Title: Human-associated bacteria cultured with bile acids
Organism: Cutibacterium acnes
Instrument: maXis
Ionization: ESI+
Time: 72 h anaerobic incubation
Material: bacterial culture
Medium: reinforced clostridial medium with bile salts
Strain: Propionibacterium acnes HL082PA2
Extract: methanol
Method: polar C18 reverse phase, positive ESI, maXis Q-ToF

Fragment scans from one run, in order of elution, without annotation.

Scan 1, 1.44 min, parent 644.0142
'166.0496','19' | '171.1164','26' | '175.1213','27' | '189.0910','22' | '231.1009','26' | '263.1057','21' | '293.0930','23' | '301.1523','32' | '404.2267','27' | '414.1956','29' | '457.2097','100' | '459.0543','20' | '474.7330','20' | '488.2022','31' | '509.1883','19' | '580.3091','38' | '641.2676','19' | '642.2757','45'

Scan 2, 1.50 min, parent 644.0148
'129.0662','29' | '203.1028','33' | '210.1223','21' | '244.1351','35' | '284.1553','19' | '336.0876','19' | '357.1771','21' | '447.1179','17' | '456.2061','18' | '457.2020','27' | '466.1712','25' | '470.2025','18' | '475.2260','30' | '492.1976','17' | '602.0261','24' | '626.3053','21' | '642.3135','54' | '644.0074','100'

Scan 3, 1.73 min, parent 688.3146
'110.0705','35' | '209.1028','19' | '227.1147','100' | '246.1081','12' | '295.0840','11' | '331.1173','13' | '350.1720','10' | '397.2174','15' | '517.2418','11' | '526.2659','26' | '604.2672','25' | '616.2642','21' | '617.2716','11' | '634.2858','29' | '635.2839','26' | '652.2888','25' | '653.2912','9' | '688.3132','22'

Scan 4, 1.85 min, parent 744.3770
'215.1403','43' | '237.0873','16' | '237.1255','21' | '332.1596','17' | '439.1930','17' | '446.2040','22' | '454.2358','23' | '476.2105','65' | '622.0304','16' | '660.3282','100' | '661.3302','53' | '672.3226','28' | '674.3440','17' | '690.3486','84' | '691.3469','34' | '726.3679','30' | '727.3699','36' | '744.3737','80'

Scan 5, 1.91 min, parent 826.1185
'146.0604','3' | '188.0700','41' | '189.0775','4' | '205.0972','15' | '622.0280','100' | '623.0341','16' | '624.0328','2'

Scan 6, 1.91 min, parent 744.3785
'129.1037','16' | '215.1381','42' | '229.0909','12' | '430.2034','25' | '446.2043','19' | '451.2508','15' | '458.2025','24' | '459.2043','14' | '476.2116','59' | '660.3301','30' | '661.3323','18' | '672.3531','21' | '673.3301','16' | '690.3498','100' | '691.3471','49' | '726.3745','43' | '727.3988','19' | '744.3773','66'

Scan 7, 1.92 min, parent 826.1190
'188.0708','31' | '189.0751','5' | '205.0981','11' | '206.0998','2' | '540.0043','3' | '622.0291','100' | '623.0338','19' | '624.0319','2'

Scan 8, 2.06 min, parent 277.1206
'90.9477','17' | '100.0210','85' | '107.0509','29' | '110.0721','29' | '112.0208','29' | '119.0513','18' | '120.0798','100' | '126.0526','14' | '129.0995','19' | '146.0221','21' | '149.0240','15' | '153.1159','15' | '158.0250','22' | '166.0860','50' | '170.0676','23' | '222.0916','16' | '223.1053','19' | '277.1205','35'

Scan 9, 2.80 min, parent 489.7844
'86.0956','27' | '115.0851','11' | '120.0795','12' | '173.1283','54' | '201.1248','16' | '226.1200','43' | '227.1227','9' | '229.1547','100' | '230.1598','14' | '243.1102','9' | '245.1269','32' | '312.1684','11' | '326.2095','46' | '327.2101','14' | '340.1600','73' | '341.1651','14' | '425.2489','20' | '453.2465','37'

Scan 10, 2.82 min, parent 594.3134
'84.0433','5' | '86.0954','9' | '101.0696','6' | '120.0802','8' | '209.0931','3' | '245.1134','100' | '246.1167','15' | '279.1701','6' | '307.1652','8' | '342.1805','22' | '343.1864','8' | '427.2705','6' | '455.2656','18' | '456.2686','6' | '472.2902','5' | '555.3278','5' | '583.3224','32' | '584.3261','12'

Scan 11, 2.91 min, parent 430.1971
'86.0962','8' | '188.0684','6' | '199.1809','7' | '270.1350','6' | '287.1547','11' | '296.1613','5' | '310.1603','34' | '316.1440','20' | '330.1427','10' | '365.6780','7' | '366.1748','8' | '371.6643','8' | '380.6646','100' | '381.1641','52' | '381.6625','5' | '407.2031','6' | '407.6991','7' | '430.1980','49'

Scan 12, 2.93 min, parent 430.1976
'84.0442','12' | '98.0612','8' | '102.0530','8' | '247.1322','5' | '261.1300','7' | '280.1614','7' | '296.1651','8' | '310.1605','29' | '310.6641','13' | '316.1424','17' | '330.1427','7' | '380.6626','100' | '381.1648','52' | '381.6669','6' | '383.1990','7' | '407.1911','7' | '423.1999','7' | '430.1956','49'

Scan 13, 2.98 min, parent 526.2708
'127.0849','13' | '155.0809','20' | '216.1222','10' | '217.1335','19' | '229.1553','100' | '230.1568','14' | '245.1276','17' | '286.1764','13' | '341.1517','25' | '343.1646','32' | '361.1715','14' | '371.1612','29' | '383.2282','25' | '384.2292','12' | '389.1693','11' | '399.2040','33' | '400.2004','10' | '425.2100','12'

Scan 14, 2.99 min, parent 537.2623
'86.0945','37' | '120.0782','28' | '136.0735','37' | '150.0898','54' | '180.0997','34' | '182.1164','32' | '198.1114','61' | '216.1247','35' | '234.1298','30' | '262.1048','42' | '280.1155','37' | '313.1531','100' | '315.1676','26' | '343.1644','52' | '361.1755','89' | '405.2144','32' | '495.2372','38' | '495.7374','39'

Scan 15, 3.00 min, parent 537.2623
'150.0891','38' | '182.1161','27' | '198.1120','36' | '216.1225','52' | '234.1332','29' | '263.1425','25' | '313.1572','85' | '314.1552','37' | '341.1498','32' | '343.1638','41' | '361.1752','100' | '445.7061','40' | '495.2405','76' | '495.7360','36' | '496.2369','35' | '510.2567','26' | '519.2570','35' | '537.2549','29'

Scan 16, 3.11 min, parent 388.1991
'86.0952','18' | '120.0796','38' | '171.1493','100' | '177.1054','19' | '217.1332','12' | '297.1396','27' | '298.1414','13' | '311.1378','24' | '318.1130','18' | '320.1436','44' | '346.6735','20' | '348.0910','14' | '361.6658','23' | '362.1619','13' | '368.6712','91' | '369.1726','32' | '375.6667','17' | '384.6610','36'

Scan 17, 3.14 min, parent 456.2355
'87.0987','8' | '113.8424','4' | '136.0751','100' | '137.0805','10' | '217.1385','7' | '229.1538','13' | '235.1438','56' | '236.1451','7' | '249.1165','4' | '286.1219','4' | '325.1652','7' | '383.2232','9' | '391.6755','4' | '393.1869','4' | '405.2164','12' | '406.2137','4' | '434.2245','4' | '441.2146','4'

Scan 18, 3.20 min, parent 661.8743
'86.0939','7' | '148.0579','10' | '217.1285','6' | '229.1542','6' | '230.1157','9' | '245.1133','100' | '246.1147','10' | '342.1844','10' | '397.2468','13' | '398.2415','8' | '427.2688','6' | '455.2665','10' | '456.2682','7' | '468.3165','8' | '472.2973','7' | '496.3121','18' | '497.3132','10' | '583.3240','22'

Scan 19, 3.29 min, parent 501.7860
'86.0947','23' | '136.0762','73' | '155.0800','35' | '185.1638','85' | '186.1657','11' | '213.1593','51' | '217.1339','39' | '229.1546','100' | '230.1573','18' | '245.1253','29' | '261.1295','14' | '262.1232','22' | '286.1774','25' | '287.1813','12' | '303.2112','14' | '383.2310','23' | '416.1431','13' | '483.2059','12'

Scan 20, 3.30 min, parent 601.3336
'86.0945','16' | '189.0871','100' | '213.1247','10' | '284.1195','9' | '299.1772','12' | '317.1226','10' | '318.1456','16' | '318.1806','9' | '340.1320','14' | '377.7108','9' | '387.2098','9' | '402.2137','10' | '419.7229','11' | '461.2063','11' | '488.2557','15' | '536.2676','11' | '544.6788','11' | '556.3383','10'

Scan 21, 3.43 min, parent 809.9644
'86.0954','2' | '110.0736','2' | '169.1398','3' | '195.1166','2' | '228.1321','2' | '263.1380','18' | '264.1367','7' | '360.1913','100' | '361.1941','20' | '362.1948','2' | '459.2536','2' | '537.3003','4' | '638.3452','5' | '639.3561','3'

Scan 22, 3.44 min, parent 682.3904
'126.0526','13' | '173.1296','13' | '201.1259','17' | '226.1221','14' | '230.1150','11' | '244.1354','11' | '263.1378','43' | '340.1710','13' | '360.1921','100' | '361.1924','24' | '425.2516','15' | '453.2506','23' | '494.2667','11' | '545.8013','19' | '620.3456','12' | '639.3374','11' | '653.3586','27' | '680.3626','15'

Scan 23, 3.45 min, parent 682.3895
'173.1270','17' | '183.1508','12' | '195.0734','13' | '244.1299','17' | '263.1407','43' | '296.1985','21' | '297.2008','14' | '340.1614','21' | '357.1874','20' | '360.1914','100' | '361.1894','13' | '395.2665','16' | '453.2402','18' | '523.2578','17' | '563.9936','15' | '590.3186','13' | '635.3449','21' | '638.3421','18'

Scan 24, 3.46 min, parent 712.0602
'101.0675','18' | '120.0814','15' | '199.1121','19' | '245.1137','100' | '314.1819','17' | '342.1760','35' | '344.1742','22' | '345.1821','21' | '420.4340','16' | '427.2728','18' | '455.2708','24' | '456.2731','15' | '472.2892','27' | '583.3294','49' | '584.3282','44' | '585.3480','15' | '638.3414','24' | '649.5546','15'

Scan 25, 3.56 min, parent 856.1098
'84.0429','16' | '86.0965','19' | '101.0699','23' | '173.1285','50' | '226.1214','30' | '245.1142','100' | '340.1575','13' | '356.1384','13' | '453.2455','23' | '566.2905','15' | '582.3392','13' | '584.3318','15' | '643.3828','14' | '644.0169','25' | '754.9208','13' | '786.7849','14' | '789.0649','17' | '843.4578','17'

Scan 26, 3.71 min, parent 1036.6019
'159.0854','9' | '227.0992','11' | '245.1169','13' | '344.1817','100' | '345.1847','27' | '456.2644','9' | '583.3120','17' | '726.4132','16' | '811.6804','12' | '824.6307','10' | '904.1339','10' | '924.7158','9' | '926.4646','17' | '926.5102','19' | '927.4913','12' | '1016.7655','10' | '1022.4179','12' | '1034.5693','17'

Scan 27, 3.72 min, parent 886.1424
'173.1255','19' | '197.1251','17' | '201.1273','28' | '226.1153','35' | '227.0985','20' | '245.1093','15' | '340.1613','57' | '344.1859','100' | '345.1874','44' | '384.1877','14' | '453.2447','59' | '540.2849','17' | '594.3654','15' | '635.3392','21' | '644.0138','15' | '653.3596','22' | '654.3607','19' | '817.1031','17'

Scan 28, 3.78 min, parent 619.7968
'289.9411','4' | '290.9278','7' | '311.9458','4' | '331.9535','8' | '333.9493','5' | '351.9594','10' | '393.9713','27' | '395.9669','5' | '413.9735','15' | '415.9713','14' | '455.9896','20' | '457.9807','7' | '475.9938','21' | '477.9914','31' | '478.9891','9' | '540.0068','100' | '541.0145','15' | '558.0168','27'

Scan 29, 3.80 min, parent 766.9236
'86.0964','32' | '169.1352','28' | '197.1273','17' | '227.1012','24' | '228.1319','19' | '344.1804','100' | '344.3387','16' | '363.9566','15' | '381.2201','16' | '409.2129','73' | '451.2007','17' | '481.2790','16' | '508.2781','58' | '509.2771','27' | '580.3903','15' | '583.3271','54' | '584.3292','38' | '609.3450','29'

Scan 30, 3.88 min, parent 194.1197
'79.0532','14' | '84.9609','9' | '85.0609','3' | '105.0013','7' | '105.0430','4' | '107.0489','35' | '110.9752','6' | '112.9454','6' | '123.0588','7' | '131.9508','6' | '133.9699','5' | '135.0437','100' | '136.0470','10' | '143.0005','4' | '149.9346','7' | '154.0741','13' | '187.0093','3'
